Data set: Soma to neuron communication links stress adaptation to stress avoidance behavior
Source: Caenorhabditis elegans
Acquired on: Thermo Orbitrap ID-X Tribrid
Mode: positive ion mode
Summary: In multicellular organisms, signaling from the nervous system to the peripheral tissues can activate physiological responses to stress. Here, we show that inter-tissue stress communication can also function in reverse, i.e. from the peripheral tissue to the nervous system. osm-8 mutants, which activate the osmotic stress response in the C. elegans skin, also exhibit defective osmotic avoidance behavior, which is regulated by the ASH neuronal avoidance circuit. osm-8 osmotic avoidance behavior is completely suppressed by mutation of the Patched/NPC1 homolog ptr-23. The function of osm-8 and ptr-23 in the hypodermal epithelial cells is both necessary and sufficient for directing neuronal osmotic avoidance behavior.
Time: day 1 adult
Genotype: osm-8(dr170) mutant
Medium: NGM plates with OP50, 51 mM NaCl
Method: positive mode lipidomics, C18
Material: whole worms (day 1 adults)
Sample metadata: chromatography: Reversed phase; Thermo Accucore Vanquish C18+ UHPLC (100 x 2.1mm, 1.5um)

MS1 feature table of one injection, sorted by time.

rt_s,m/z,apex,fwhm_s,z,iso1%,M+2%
1031,766.572,2.8e5,9,1,54,-
1031,812.616,2.5e5,6,1,68,-
1031,504.316,1.9e5,111,-,-,-
1031,318.227,1.8e5,213,-,-,-
1031,789.684,1.7e5,9,1,57,-
1031,332.243,1.4e5,294,-,-,-
1031,417.259,9.8e4,230,-,-,-
1032,1248.178,5.7e5,6,1,93,-
1032,711.697,5.6e5,8,1,63,-
1032,682.645,5.0e5,8,1,33,-
1032,352.233,3.4e5,162,-,-,-
1032,842.663,3.4e5,11,1,47,-
1032,725.713,2.5e5,6,-,-,-
1032,804.648,2.2e5,8,-,-,-
1032,1368.175,2.0e5,6,-,-,-
1032,476.285,2.0e5,222,-,-,-
1032,454.265,1.5e5,132,-,-,-
1032,328.212,1.1e5,256,-,-,-
1034,783.682,6.3e5,6,-,-,-
1034,812.734,4.4e5,6,1,49,-
1034,1270.160,3.7e5,8,1,98,-
1034,768.671,3.4e5,6,-,-,-
1034,368.228,1.7e5,192,-,-,-
1034,826.749,1.6e5,6,-,-,-
1034,712.609,1.1e5,11,-,-,-
1034,383.168,1.0e5,105,-,-,-
1035,691.548,4.6e5,9,1,43,-
1035,714.624,3.9e5,9,1,57,-
1035,651.556,3.3e5,8,-,-,-
1035,676.587,2.6e5,8,1,51,-
1035,788.652,2.2e5,6,1,51,-
1035,819.694,1.6e5,8,-,-,-
1037,669.567,3.4e5,9,1,46,-
1038,846.702,3.1e5,6,-,-,-
1040,719.616,7.8e5,6,1,50,-
1040,784.739,7.4e5,6,1,58,14
1040,712.645,7.1e5,8,-,-,-
1040,753.671,2.6e5,6,-,-,-
1040,798.754,1.8e5,11,-,-,-
1040,494.493,1.5e5,6,-,-,-
